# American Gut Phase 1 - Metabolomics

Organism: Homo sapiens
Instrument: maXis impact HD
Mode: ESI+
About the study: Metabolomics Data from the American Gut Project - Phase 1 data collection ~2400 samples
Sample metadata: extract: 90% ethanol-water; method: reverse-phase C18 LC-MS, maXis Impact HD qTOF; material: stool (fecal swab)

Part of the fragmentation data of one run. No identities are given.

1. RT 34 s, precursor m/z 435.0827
MZ | I
:-: | :-:
321.0482 | 999
303.0384 | 611
189.0072 | 540
207.0196 | 516
170.9966 | 440
152.9837 | 213
304.0516 | 145
414.2068 | 100
127.0894 | 95
230.0349 | 95

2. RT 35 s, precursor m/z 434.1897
MZ | I
:-: | :-:
434.1902 | 999
321.0461 | 429
189.0084 | 283
303.0392 | 231
207.0186 | 172
169.1046 | 165
170.9958 | 132
366.1457 | 115
285.0511 | 108
139.0854 | 99

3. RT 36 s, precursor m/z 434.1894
MZ | I
:-: | :-:
434.1902 | 999
303.0420 | 124
201.0736 | 122
144.0763 | 97
272.0166 | 90
233.0876 | 83
267.1876 | 81
133.0747 | 77
189.0015 | 77
129.1407 | 72

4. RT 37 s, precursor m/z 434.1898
MZ | I
:-: | :-:
434.1888 | 999
323.1621 | 130
415.1371 | 83
159.0508 | 79
416.1618 | 79
188.1059 | 75
137.0468 | 70
275.9409 | 70
238.0004 | 64
258.2013 | 64

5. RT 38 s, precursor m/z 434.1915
MZ | I
:-: | :-:
434.1888 | 999
392.1803 | 123
368.2313 | 95
201.0711 | 90
393.0763 | 90
289.0909 | 79
375.1758 | 79
274.1528 | 71
309.1947 | 71
232.1198 | 68

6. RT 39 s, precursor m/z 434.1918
MZ | I
:-: | :-:
434.1895 | 999
392.1777 | 147
290.1553 | 94
166.0999 | 86
169.0986 | 82
432.2040 | 80
143.0279 | 78
280.9513 | 73
417.1518 | 71
155.1186 | 69

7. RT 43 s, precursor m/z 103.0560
MZ | I
:-: | :-:
103.0549 | 999
95.0522 | 97

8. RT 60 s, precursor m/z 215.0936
MZ | I
:-: | :-:
144.0295 | 999
192.9486 | 819
169.0120 | 743
133.1024 | 615
210.0335 | 589
198.1892 | 563
197.1279 | 538
208.9124 | 461
169.0595 | 410

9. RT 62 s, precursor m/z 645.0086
MZ | I
:-: | :-:
645.0076 | 999
548.0206 | 583
550.9756 | 466
591.0594 | 466
365.3552 | 449
422.0568 | 449
544.6954 | 449
292.1036 | 399
239.9636 | 383
264.0043 | 383

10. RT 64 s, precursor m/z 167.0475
MZ | I
:-: | :-:
167.0462 | 999
84.9620 | 283
102.9733 | 271
140.0398 | 237
122.0255 | 154
143.9979 | 154
149.0429 | 108
125.9873 | 103
81.9795 | 97
121.0359 | 97

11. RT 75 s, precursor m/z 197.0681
MZ | I
:-: | :-:
197.0696 | 999
140.0452 | 162
154.0596 | 111
109.0999 | 77
190.9642 | 77
95.0612 | 74
179.1092 | 66
156.9663 | 58
162.0880 | 58
182.0519 | 56

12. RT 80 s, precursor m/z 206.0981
MZ | I
:-: | :-:
188.0700 | 999
146.0615 | 731
118.0655 | 237
143.0741 | 188
144.0818 | 160
191.9529 | 117
105.0716 | 86
145.0891 | 83
170.0602 | 83
189.0771 | 80

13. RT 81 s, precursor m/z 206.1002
MZ | I
:-: | :-:
188.0699 | 999
146.0616 | 477
118.0668 | 226
189.0715 | 198
159.0973 | 190
147.0646 | 162
160.0704 | 145
130.0649 | 136
143.0715 | 136
144.0763 | 85

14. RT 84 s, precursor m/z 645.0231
MZ | I
:-: | :-:
416.1705 | 999
528.2242 | 999
367.9767 | 866
346.8893 | 733
307.0930 | 533
526.0689 | 533
469.0364 | 511
600.0656 | 511
522.6337 | 488
369.0917 | 444

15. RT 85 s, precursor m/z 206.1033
MZ | I
:-: | :-:
188.0711 | 999
146.0619 | 454
189.0743 | 158
144.0814 | 138
159.0917 | 87
118.0666 | 75
132.0820 | 58
142.0667 | 52
147.0603 | 43
145.0847 | 38

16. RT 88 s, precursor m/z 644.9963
MZ | I
:-: | :-:
576.7168 | 999
325.9177 | 973
267.1102 | 710
291.9997 | 684
257.0190 | 657
176.0776 | 552
339.0803 | 473
355.1910 | 473
454.1171 | 447
625.2002 | 447

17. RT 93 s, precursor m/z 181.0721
MZ | I
:-: | :-:
181.0748 | 999
124.0501 | 176
140.9817 | 80
125.0469 | 78
170.9619 | 68
97.9698 | 54
152.9527 | 54
159.9695 | 54
113.9636 | 52
116.9265 | 52

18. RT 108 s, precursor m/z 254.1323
MZ | I
:-: | :-:
239.1495 | 999
89.0606 | 406
133.0868 | 325
103.0399 | 256
207.1214 | 199
121.0866 | 107
131.0712 | 77
235.1181 | 62
177.1144 | 58
147.0650 | 51

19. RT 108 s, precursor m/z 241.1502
MZ | I
:-: | :-:
89.0604 | 999
90.0633 | 279
133.0840 | 222
134.0895 | 208
178.1088 | 190
151.0984 | 133
135.0961 | 110
239.1460 | 105
177.1067 | 103
133.0105 | 98

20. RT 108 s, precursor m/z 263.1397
MZ | I
:-: | :-:
261.1311 | 999
263.1385 | 356
86.0994 | 34
148.0125 | 26
113.0217 | 23
233.9946 | 22
192.0827 | 21
149.1353 | 20
167.0248 | 20
258.0271 | 20

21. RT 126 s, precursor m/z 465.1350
MZ | I
:-: | :-:
220.1472 | 999
102.0515 | 974
144.0416 | 974
456.2055 | 974
288.1376 | 899
151.0351 | 849
351.1285 | 849
380.9596 | 849
309.9858 | 824
82.9481 | 799

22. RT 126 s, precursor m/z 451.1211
MZ | I
:-: | :-:
451.1245 | 999
195.0766 | 211
223.0702 | 188
350.2291 | 108
434.0980 | 108
331.1851 | 98
337.0609 | 92
183.0871 | 87
392.1567 | 85
122.0581 | 79

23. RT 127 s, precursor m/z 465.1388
MZ | I
:-: | :-:
465.1395 | 999
196.0648 | 70
258.0645 | 57
265.1331 | 54
127.1030 | 53
230.0659 | 49
445.1545 | 47
383.2829 | 46
185.0853 | 45
414.0161 | 45

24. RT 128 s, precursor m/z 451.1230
MZ | I
:-: | :-:
451.1245 | 999
263.0888 | 128
261.0739 | 118
442.3893 | 111
230.8787 | 108
298.1475 | 108
216.0929 | 104
235.0728 | 101
238.1117 | 101
412.9744 | 97

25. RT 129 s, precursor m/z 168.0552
MZ | I
:-: | :-:
168.0556 | 999
133.0327 | 107
84.9595 | 104
93.0691 | 92
146.0511 | 90
151.0923 | 90
144.9632 | 82
125.0293 | 65
147.0385 | 60
121.0665 | 57

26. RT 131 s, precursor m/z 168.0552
MZ | I
:-: | :-:
168.0560 | 999
139.0528 | 231
148.0536 | 161
143.9973 | 149
163.0276 | 105
100.0291 | 76
139.0332 | 70
126.1370 | 66
116.0301 | 64
117.0401 | 64

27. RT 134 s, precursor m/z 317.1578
MZ | I
:-: | :-:
259.1155 | 999
252.1519 | 331
145.1804 | 324
302.1291 | 310
231.0710 | 289
299.2399 | 248
111.1018 | 241
265.0447 | 234
281.1758 | 234
205.0884 | 214

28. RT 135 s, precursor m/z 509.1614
MZ | I
:-: | :-:
509.1609 | 999
349.1785 | 88
506.2892 | 82
328.2038 | 74
149.0220 | 72
399.6985 | 65
412.1338 | 63
464.2130 | 63
193.0466 | 61
231.0527 | 61

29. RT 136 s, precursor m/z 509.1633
MZ | I
:-: | :-:
509.1653 | 999
185.0964 | 65
439.1330 | 65
412.2085 | 58
215.0456 | 56
356.8525 | 56
230.1351 | 55
263.1069 | 54
250.0481 | 51
151.0356 | 50

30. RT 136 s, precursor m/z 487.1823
MZ | I
:-: | :-:
393.2100 | 999
487.1878 | 359
423.2126 | 170
272.8760 | 99
277.8879 | 96
444.1616 | 96
467.2099 | 96
222.1585 | 94
212.0583 | 89
394.2080 | 86

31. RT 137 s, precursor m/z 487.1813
MZ | I
:-: | :-:
487.1784 | 999
393.2094 | 660
423.2224 | 326
484.2728 | 154
394.2111 | 149
485.3517 | 138
144.8892 | 123
359.1870 | 112
217.1059 | 102
233.0751 | 97

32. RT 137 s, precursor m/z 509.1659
MZ | I
:-: | :-:
509.1645 | 999
239.0890 | 56
237.8787 | 55
184.9856 | 38
340.0889 | 37
95.0859 | 36
394.2088 | 36
482.5423 | 36
507.2830 | 36
193.1127 | 35

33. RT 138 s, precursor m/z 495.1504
MZ | I
:-: | :-:
495.1492 | 999
375.1972 | 64
415.1987 | 50
294.0268 | 46
325.9617 | 35
493.1720 | 31
84.0820 | 30
204.0477 | 30
353.0509 | 30
392.0495 | 30

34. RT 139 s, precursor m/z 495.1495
MZ | I
:-: | :-:
495.1466 | 999
380.7448 | 105
457.7148 | 71
377.7514 | 69
270.9138 | 67
434.3799 | 67
304.0966 | 63
306.0558 | 63
467.9007 | 61
232.9231 | 59

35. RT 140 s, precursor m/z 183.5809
MZ | I
:-: | :-:
161.0657 | 999
139.0530 | 296
126.0430 | 249
163.0265 | 184
148.0544 | 116
181.0400 | 70
113.9646 | 63
145.0187 | 61
117.0421 | 59
135.0486 | 55

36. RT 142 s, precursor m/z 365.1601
MZ | I
:-: | :-:
363.1630 | 999
305.1584 | 126
365.1629 | 88

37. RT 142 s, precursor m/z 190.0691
MZ | I
:-: | :-:
190.0682 | 999
161.0670 | 367
139.0518 | 185
126.0426 | 150
135.0486 | 118
148.0605 | 117
163.0306 | 86
152.0629 | 65
181.0765 | 64
130.0491 | 61

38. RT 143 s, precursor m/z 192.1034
MZ | I
:-: | :-:
192.1012 | 999
146.0625 | 115
162.0003 | 87
138.0332 | 79
165.0421 | 79
117.9372 | 59
141.9712 | 59
147.0663 | 45

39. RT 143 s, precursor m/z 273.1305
MZ | I
:-: | :-:
273.1346 | 999
166.0888 | 238
120.0824 | 91
192.1067 | 77
193.0686 | 68
230.1238 | 68
236.0617 | 61
139.1037 | 59
155.0660 | 59
186.8987 | 56

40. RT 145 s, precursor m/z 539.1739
MZ | I
:-: | :-:
539.1731 | 999
419.2290 | 146
537.2745 | 63
195.0624 | 60
536.2263 | 57
451.1153 | 55
420.2417 | 53
128.0374 | 52
251.1288 | 52
497.0515 | 50

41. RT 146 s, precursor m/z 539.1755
MZ | I
:-: | :-:
539.1778 | 999
419.2267 | 133
438.2382 | 122
439.2378 | 70
347.0778 | 67
454.1658 | 67
187.0531 | 62
355.1872 | 55
243.0923 | 54
305.1380 | 54

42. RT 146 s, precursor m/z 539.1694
MZ | I
:-: | :-:
419.2281 | 999
322.9077 | 839
255.0214 | 819
82.9171 | 759
243.1356 | 759
376.1172 | 739
537.6179 | 739
259.0851 | 699
263.0811 | 699
151.0726 | 679

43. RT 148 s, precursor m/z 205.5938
MZ | I
:-: | :-:
183.0785 | 999
161.0661 | 381
163.0277 | 214
189.0451 | 186
139.0508 | 107
181.0391 | 94
162.0698 | 92
148.0594 | 77
126.0450 | 59
189.9975 | 52

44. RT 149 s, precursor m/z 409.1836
MZ | I
:-: | :-:
407.1894 | 999
409.1843 | 554
349.1844 | 87

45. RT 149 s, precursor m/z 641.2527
MZ | I
:-: | :-:
371.2291 | 999
133.0878 | 266
372.2336 | 160
89.0607 | 153
271.0340 | 127
156.0119 | 118
177.1128 | 110
272.0364 | 33
273.0339 | 22
327.2003 | 21

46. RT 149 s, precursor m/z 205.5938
MZ | I
:-: | :-:
183.0788 | 999
161.0656 | 688
139.0524 | 322
181.0357 | 191
189.0465 | 115
145.0216 | 106
163.0264 | 102
148.0561 | 92
191.0379 | 39
126.0460 | 38

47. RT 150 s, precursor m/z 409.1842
MZ | I
:-: | :-:
407.1893 | 999
349.1837 | 137
409.1880 | 124
350.1892 | 24

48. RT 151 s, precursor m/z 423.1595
MZ | I
:-: | :-:
423.1599 | 999
421.1684 | 624
363.1638 | 175
207.0579 | 107
421.1308 | 97
251.0805 | 73
366.1547 | 69
159.0201 | 48
173.0849 | 44
277.0947 | 40

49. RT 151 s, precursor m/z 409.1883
MZ | I
:-: | :-:
407.1894 | 999
349.1848 | 111
409.1933 | 82
350.1885 | 26

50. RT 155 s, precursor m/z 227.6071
MZ | I
:-: | :-:
205.0900 | 999
161.0653 | 812
207.0540 | 808
183.0797 | 668
163.0277 | 626
145.0177 | 407
189.0437 | 362
225.0669 | 307
181.0391 | 283
148.0587 | 122

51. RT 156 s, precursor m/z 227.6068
MZ | I
:-: | :-:
205.0917 | 999
183.0812 | 532
161.0657 | 494
207.0557 | 477
163.0283 | 313
181.0399 | 192
145.0181 | 179
189.0433 | 137
139.0530 | 136
174.0747 | 125

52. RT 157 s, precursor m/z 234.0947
MZ | I
:-: | :-:
234.0945 | 999
183.0794 | 440
205.0954 | 370
161.0654 | 327
174.0704 | 158
152.0616 | 118
147.0396 | 113
159.0465 | 100
168.0567 | 96
225.0652 | 93

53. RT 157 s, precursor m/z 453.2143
MZ | I
:-: | :-:
451.2159 | 999
393.2108 | 120
453.2159 | 117
394.2121 | 26

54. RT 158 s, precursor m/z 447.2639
MZ | I
:-: | :-:
429.2336 | 999
103.0394 | 271
133.0869 | 264
430.2376 | 233
89.0606 | 177
177.1133 | 113
447.2642 | 108
147.0660 | 71
235.1196 | 67
191.0918 | 64

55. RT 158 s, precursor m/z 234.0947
MZ | I
:-: | :-:
234.0941 | 999
161.0666 | 228
212.0757 | 154
205.0902 | 141
148.0580 | 118
117.9998 | 101
183.0512 | 95
183.0773 | 88
219.1322 | 70
174.0718 | 66

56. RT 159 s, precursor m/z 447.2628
MZ | I
:-: | :-:
429.2338 | 999
103.0400 | 438
430.2368 | 270
133.0858 | 223
89.0600 | 222
177.1131 | 133
235.1190 | 107
191.0919 | 90
87.0454 | 77
221.1375 | 76

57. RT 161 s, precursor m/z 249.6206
MZ | I
:-: | :-:
227.1054 | 999
207.0560 | 531
161.0659 | 373
205.0931 | 350
163.0291 | 285
145.0181 | 255
233.0712 | 216
181.0398 | 200
189.0443 | 157
183.0817 | 130

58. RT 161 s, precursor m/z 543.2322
MZ | I
:-: | :-:
497.2290 | 999
498.2302 | 221
251.0818 | 185
207.0564 | 126
277.0981 | 122
541.2769 | 86
499.2366 | 81
145.0188 | 72
225.0694 | 66
233.0670 | 56

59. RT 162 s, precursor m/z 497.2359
MZ | I
:-: | :-:
497.2356 | 999
495.2419 | 250
437.2314 | 30
369.1959 | 12
161.0549 | 10
255.1272 | 10
459.1865 | 10
188.0745 | 10
284.0779 | 9
469.1880 | 9

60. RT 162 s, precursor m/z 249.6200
MZ | I
:-: | :-:
227.1055 | 999
207.0551 | 615
161.0657 | 552
205.0915 | 338
163.0291 | 329
183.0773 | 233
233.0717 | 233
145.0192 | 212
189.0449 | 173
225.0699 | 157

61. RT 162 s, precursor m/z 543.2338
MZ | I
:-: | :-:
497.2273 | 999
207.0564 | 186
498.2271 | 182
277.0942 | 108
233.0721 | 99
543.2300 | 79
321.1262 | 70
251.0831 | 61
303.1112 | 61
365.1484 | 59

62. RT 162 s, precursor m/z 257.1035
MZ | I
:-: | :-:
147.0395 | 999
204.0751 | 475
116.0704 | 357
182.0583 | 352
231.8233 | 255
159.0802 | 242
161.0661 | 233
177.0612 | 189
206.0200 | 185
181.0688 | 167

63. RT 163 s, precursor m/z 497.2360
MZ | I
:-: | :-:
495.2415 | 999
497.2374 | 251
437.2363 | 138

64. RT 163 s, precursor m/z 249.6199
MZ | I
:-: | :-:
227.1050 | 999
205.0918 | 639
207.0556 | 572
161.0663 | 502
233.0737 | 328
183.0790 | 260
163.0297 | 248
228.1105 | 170
181.0362 | 157
225.0543 | 138

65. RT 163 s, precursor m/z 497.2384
MZ | I
:-: | :-:
495.2413 | 999
437.2366 | 118
497.2397 | 99
438.2413 | 20

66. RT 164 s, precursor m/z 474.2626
MZ | I
:-: | :-:
459.2812 | 999
133.0867 | 434
89.0605 | 386
177.1125 | 214
460.2835 | 149
221.1399 | 73
103.0399 | 65
87.0449 | 37
265.1636 | 37
415.2567 | 34

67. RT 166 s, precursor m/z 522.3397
MZ | I
:-: | :-:
503.3069 | 999
520.3334 | 877
133.0867 | 537
89.0604 | 534
177.1127 | 219
504.3105 | 216
221.1397 | 70
505.3130 | 54
522.3373 | 47
265.1656 | 45

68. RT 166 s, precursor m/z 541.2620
MZ | I
:-: | :-:
541.2615 | 999
539.2729 | 13
136.0627 | 11
363.6812 | 11
326.0789 | 11
370.0529 | 11
456.7106 | 10
524.2456 | 10
382.1677 | 10
371.6534 | 10

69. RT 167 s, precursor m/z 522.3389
MZ | I
:-: | :-:
503.3073 | 999
520.3338 | 919
89.0604 | 551
133.0867 | 546
177.1131 | 241
504.3100 | 224
221.1393 | 77
522.3391 | 56
505.3118 | 55
265.1658 | 46

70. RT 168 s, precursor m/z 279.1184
MZ | I
:-: | :-:
227.1105 | 999
279.1187 | 741
204.0737 | 714
225.0930 | 584
235.0935 | 584
249.1197 | 462
205.0115 | 435
205.0901 | 387
160.0486 | 326
140.0665 | 319

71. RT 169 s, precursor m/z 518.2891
MZ | I
:-: | :-:
503.3069 | 999
133.0868 | 439
89.0605 | 428
177.1130 | 190
504.3097 | 157
221.1402 | 62
103.0394 | 45
87.0445 | 37
265.1653 | 37
309.1911 | 26

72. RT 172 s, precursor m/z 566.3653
MZ | I
:-: | :-:
564.3593 | 999
547.3324 | 689
133.0867 | 354
89.0603 | 313
548.3356 | 177
177.1128 | 154
566.3635 | 67
221.1390 | 54
549.3390 | 39
265.1656 | 33

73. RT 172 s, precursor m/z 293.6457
MZ | I
:-: | :-:
271.1323 | 999
251.0821 | 601
207.0544 | 484
249.1169 | 348
196.0862 | 347
233.0689 | 317
277.0983 | 310
163.0303 | 287
183.0814 | 271
161.0646 | 241

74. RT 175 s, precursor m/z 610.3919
MZ | I
:-: | :-:
608.3851 | 999
591.3589 | 452
89.0605 | 319
133.0867 | 311
177.1128 | 120
592.3620 | 114
610.3914 | 61
87.0448 | 32
593.3647 | 29
221.1403 | 28

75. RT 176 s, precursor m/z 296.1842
MZ | I
:-: | :-:
89.0606 | 999
133.0863 | 674
177.1148 | 286
102.0684 | 186
80.0557 | 182
155.1002 | 173
124.0813 | 153
134.0889 | 87
107.0714 | 80
199.1278 | 76

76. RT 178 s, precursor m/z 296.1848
MZ | I
:-: | :-:
89.0607 | 999
133.0867 | 989
177.1112 | 188
102.0698 | 180
155.1014 | 154
80.0556 | 144
124.0827 | 127
90.0618 | 116
87.0435 | 85
221.1374 | 80

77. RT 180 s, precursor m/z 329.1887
MZ | I
:-: | :-:
89.0606 | 999
133.0862 | 595
166.0916 | 379
144.0776 | 344
177.1138 | 304
188.1049 | 131
90.0625 | 122
210.1148 | 89
131.0682 | 83
221.1419 | 77

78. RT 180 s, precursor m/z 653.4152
MZ | I
:-: | :-:
653.4150 | 999
635.3848 | 945
133.0868 | 606
89.0604 | 540
636.3884 | 279
177.1129 | 256
637.3904 | 70
221.1390 | 67
87.0451 | 64
134.0900 | 42

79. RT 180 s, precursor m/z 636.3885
MZ | I
:-: | :-:
133.0867 | 999
89.0606 | 746
177.1130 | 482
636.3885 | 432
221.1383 | 150
87.0450 | 105
265.1649 | 90
134.0898 | 71
309.1915 | 69
353.2188 | 67

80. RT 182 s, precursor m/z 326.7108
MZ | I
:-: | :-:
89.0608 | 999
133.0876 | 892
177.1122 | 497
199.1278 | 228
155.1013 | 163
102.0661 | 139
144.0777 | 105
221.1377 | 104
166.0898 | 87
131.0726 | 75

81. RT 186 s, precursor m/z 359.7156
MZ | I
:-: | :-:
89.0603 | 999
133.0867 | 718
144.0770 | 360
177.1139 | 318
351.2007 | 311
166.0910 | 303
210.1173 | 223
188.1040 | 176
232.1308 | 143
340.7078 | 114

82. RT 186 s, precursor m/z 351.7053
MZ | I
:-: | :-:
89.0609 | 999
133.0869 | 584
144.0784 | 542
166.0892 | 370
177.1121 | 324
210.1131 | 142
175.0972 | 111
221.1370 | 106
87.0457 | 104
232.1276 | 84

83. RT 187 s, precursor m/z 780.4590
MZ | I
:-: | :-:
780.4645 | 999
89.0615 | 437
763.4294 | 340
155.0700 | 292
177.1138 | 229
87.0452 | 187
199.0925 | 160
764.4306 | 134
157.0943 | 109
403.2477 | 107

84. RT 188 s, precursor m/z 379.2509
MZ | I
:-: | :-:
89.0602 | 999
133.0871 | 868
362.2261 | 748
177.1132 | 381
221.1399 | 290
199.1269 | 260
362.7230 | 194
102.0680 | 152
243.1525 | 151
370.7389 | 136

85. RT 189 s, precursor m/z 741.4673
MZ | I
:-: | :-:
741.4671 | 999
89.0607 | 956
133.0870 | 922
723.4363 | 562
177.1129 | 312
724.4469 | 176
87.0453 | 101
131.0724 | 92
134.0898 | 78
175.0983 | 61

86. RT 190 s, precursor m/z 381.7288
MZ | I
:-: | :-:
89.0600 | 999
133.0872 | 697
177.1132 | 490
373.2182 | 241
210.1169 | 226
362.2277 | 222
166.0898 | 199
221.1383 | 147
188.1040 | 130
144.0771 | 129

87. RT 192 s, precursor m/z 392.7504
MZ | I
:-: | :-:
89.0603 | 999
133.0868 | 862
177.1133 | 763
199.1265 | 301
155.0996 | 275
221.1393 | 269
243.1519 | 189
384.2373 | 184
124.0814 | 121
265.1662 | 86

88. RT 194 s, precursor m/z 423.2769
MZ | I
:-: | :-:
89.0606 | 999
133.0868 | 888
406.2518 | 618
177.1137 | 567
221.1397 | 335
406.7515 | 194
414.7670 | 194
199.1264 | 156
415.2664 | 155
243.1550 | 139

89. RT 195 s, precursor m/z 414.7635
MZ | I
:-: | :-:
89.0602 | 999
133.0868 | 974
177.1132 | 737
221.1395 | 377
199.1264 | 248
155.1004 | 248
406.2503 | 243
243.1543 | 135
265.1645 | 129
124.0824 | 121

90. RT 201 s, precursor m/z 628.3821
MZ | I
:-: | :-:
622.3459 | 999
619.8704 | 963
89.0603 | 940
133.0878 | 914
622.8601 | 705
620.3766 | 500
620.8723 | 460
177.1121 | 359
393.2051 | 300
611.8576 | 274

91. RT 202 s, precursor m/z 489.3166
MZ | I
:-: | :-:
133.0868 | 999
89.0605 | 833
177.1109 | 434
480.8008 | 430
221.1397 | 292
483.2793 | 266
481.3047 | 222
472.2924 | 220
199.1268 | 192
144.0782 | 179

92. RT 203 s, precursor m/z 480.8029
MZ | I
:-: | :-:
133.0868 | 999
89.0607 | 781
177.1125 | 543
221.1404 | 349
199.1274 | 197
210.1192 | 119
155.1021 | 118
131.0719 | 115
243.1518 | 106
87.0439 | 104

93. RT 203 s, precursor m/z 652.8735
MZ | I
:-: | :-:
133.0871 | 999
89.0607 | 935
644.3629 | 877
641.8884 | 837
644.8658 | 771
642.3856 | 603
633.3708 | 428
177.1118 | 385
642.8875 | 380
650.3963 | 332

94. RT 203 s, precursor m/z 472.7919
MZ | I
:-: | :-:
133.0873 | 999
89.0606 | 829
177.1146 | 629
199.1283 | 325
221.1372 | 192
134.0900 | 175
102.0684 | 169
146.0977 | 157
80.0556 | 153
87.0452 | 149

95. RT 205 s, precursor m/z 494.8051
MZ | I
:-: | :-:
133.0857 | 999
89.0609 | 888
177.1127 | 809
221.1348 | 376
155.1005 | 263
124.0823 | 236
146.0954 | 154
87.0457 | 144
80.0565 | 123
103.0398 | 118

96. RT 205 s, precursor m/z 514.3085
MZ | I
:-: | :-:
89.0608 | 999
133.0871 | 632
505.2968 | 342
177.1117 | 314
232.1310 | 201
494.2985 | 185
188.1049 | 183
502.8135 | 178
166.0921 | 169
505.7955 | 169

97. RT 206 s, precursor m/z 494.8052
MZ | I
:-: | :-:
133.0872 | 999
89.0601 | 902
177.1129 | 841
221.1365 | 244
102.0696 | 240
124.0811 | 221
199.1292 | 201
134.0907 | 192
265.1644 | 179
168.1091 | 139

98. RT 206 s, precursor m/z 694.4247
MZ | I
:-: | :-:
685.9083 | 999
133.0871 | 679
688.3875 | 535
686.4098 | 501
89.0606 | 374
688.8951 | 350
177.1113 | 259
677.3946 | 253
694.4191 | 234
686.9173 | 225

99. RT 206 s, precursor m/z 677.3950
MZ | I
:-: | :-:
133.0874 | 999
666.3805 | 674
666.8782 | 660
177.1137 | 599
674.8774 | 517
675.3686 | 512
89.0610 | 500
674.3557 | 371
221.1409 | 321
481.2589 | 257

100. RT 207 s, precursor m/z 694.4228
MZ | I
:-: | :-:
133.0868 | 999
685.9048 | 924
89.0607 | 885
686.4102 | 833
688.8918 | 804
694.4299 | 709
688.3864 | 596
677.3985 | 561
177.1139 | 395
393.2093 | 257

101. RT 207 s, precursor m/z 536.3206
MZ | I
:-: | :-:
133.0868 | 999
89.0606 | 879
177.1121 | 542
527.3079 | 516
524.8319 | 412
525.3305 | 350
536.3177 | 273
527.8065 | 272
188.1040 | 256
221.1380 | 242

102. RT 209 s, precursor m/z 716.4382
MZ | I
:-: | :-:
707.9222 | 999
708.4276 | 653
133.0874 | 603
716.4373 | 582
710.4041 | 480
89.0615 | 419
708.9294 | 341
710.9026 | 267
177.1104 | 266
699.9143 | 256

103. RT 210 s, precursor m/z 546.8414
MZ | I
:-: | :-:
133.0869 | 999
89.0610 | 814
177.1126 | 450
221.1398 | 396
243.1529 | 200
265.1655 | 163
538.3290 | 117
166.0916 | 112
545.2871 | 112
188.1046 | 106

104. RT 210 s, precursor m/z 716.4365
MZ | I
:-: | :-:
133.0872 | 999
89.0599 | 996
707.9296 | 943
708.4216 | 759
716.4343 | 575
699.9179 | 522
710.4072 | 503
87.0420 | 273
710.9053 | 246
221.1365 | 207

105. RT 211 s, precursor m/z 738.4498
MZ | I
:-: | :-:
133.0866 | 999
89.0610 | 822
729.9321 | 713
732.4210 | 640
738.4491 | 547
177.1140 | 354
730.4356 | 350
437.2384 | 273
131.0697 | 252
481.2704 | 238

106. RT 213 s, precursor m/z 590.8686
MZ | I
:-: | :-:
89.0608 | 999
133.0873 | 977
177.1122 | 500
221.1385 | 313
199.1233 | 178
589.3202 | 161
590.8702 | 160
87.0455 | 138
124.0821 | 126
265.1649 | 112

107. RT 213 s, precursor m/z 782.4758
MZ | I
:-: | :-:
133.0850 | 999
89.0607 | 941
773.9597 | 933
782.4766 | 679
774.4706 | 542
177.1109 | 429
776.4413 | 406
776.9548 | 350
774.9779 | 280
765.4531 | 278

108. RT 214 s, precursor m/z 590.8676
MZ | I
:-: | :-:
133.0867 | 999
89.0607 | 962
177.1125 | 685
221.1371 | 394
590.8680 | 305
243.1527 | 272
589.3158 | 130
124.0824 | 122
230.1532 | 113
87.0451 | 102

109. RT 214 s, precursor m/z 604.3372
MZ | I
:-: | :-:
604.3380 | 999
602.3672 | 944
593.3470 | 884
133.0872 | 874
601.8622 | 812
593.8480 | 666
89.0596 | 563
177.1130 | 455
210.1158 | 199
232.1319 | 179

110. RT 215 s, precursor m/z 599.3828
MZ | I
:-: | :-:
590.8692 | 999
133.0871 | 948
599.3774 | 779
89.0609 | 703
591.3716 | 674
177.1137 | 448
591.8721 | 301
221.1396 | 281
103.0398 | 243
593.3448 | 237

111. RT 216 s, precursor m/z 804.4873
MZ | I
:-: | :-:
133.0872 | 999
795.9742 | 406
796.4791 | 403
804.4937 | 374
89.0598 | 292
393.2086 | 284
796.9896 | 260
798.4487 | 246
283.1523 | 181
305.1653 | 181

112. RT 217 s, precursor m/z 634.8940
MZ | I
:-: | :-:
133.0857 | 999
89.0605 | 384
177.1137 | 351
633.3376 | 244
634.8937 | 220
221.1380 | 175
178.1179 | 162
243.1519 | 127
265.1648 | 119
631.3664 | 115

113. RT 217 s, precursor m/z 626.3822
MZ | I
:-: | :-:
623.0352 | 999
133.0856 | 479
89.0597 | 435
177.1133 | 339
624.0298 | 209
624.3767 | 171
221.1364 | 155
623.8803 | 124
199.1223 | 122
265.1687 | 109

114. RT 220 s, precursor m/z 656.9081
MZ | I
:-: | :-:
133.0856 | 999
177.1133 | 620
89.0614 | 560
221.1380 | 352
655.3608 | 338
648.4074 | 272
199.1267 | 233
232.1318 | 231
656.9042 | 222
103.0399 | 177

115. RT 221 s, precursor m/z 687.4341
MZ | I
:-: | :-:
687.4354 | 999
133.0869 | 690
678.9226 | 481
89.0612 | 449
679.4289 | 349
177.1139 | 306
221.1411 | 216
679.9171 | 179
681.8947 | 162
87.0445 | 118

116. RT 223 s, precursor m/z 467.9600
MZ | I
:-: | :-:
89.0600 | 999
133.0869 | 991
215.1287 | 577
177.1139 | 419
102.0690 | 381
155.1007 | 327
221.1380 | 276
199.1303 | 207
453.2704 | 186
435.2570 | 185

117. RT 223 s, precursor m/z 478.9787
MZ | I
:-: | :-:
133.0867 | 999
89.0607 | 840
177.1139 | 412
102.0681 | 274
124.0832 | 192
221.1437 | 178
199.1294 | 171
166.0926 | 159
476.2510 | 159
168.1087 | 149

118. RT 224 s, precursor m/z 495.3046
MZ | I
:-: | :-:
133.0871 | 999
89.0600 | 755
177.1147 | 452
221.1391 | 306
102.0677 | 301
146.0943 | 217
166.0916 | 214
243.1544 | 160
199.1280 | 146
144.0786 | 137
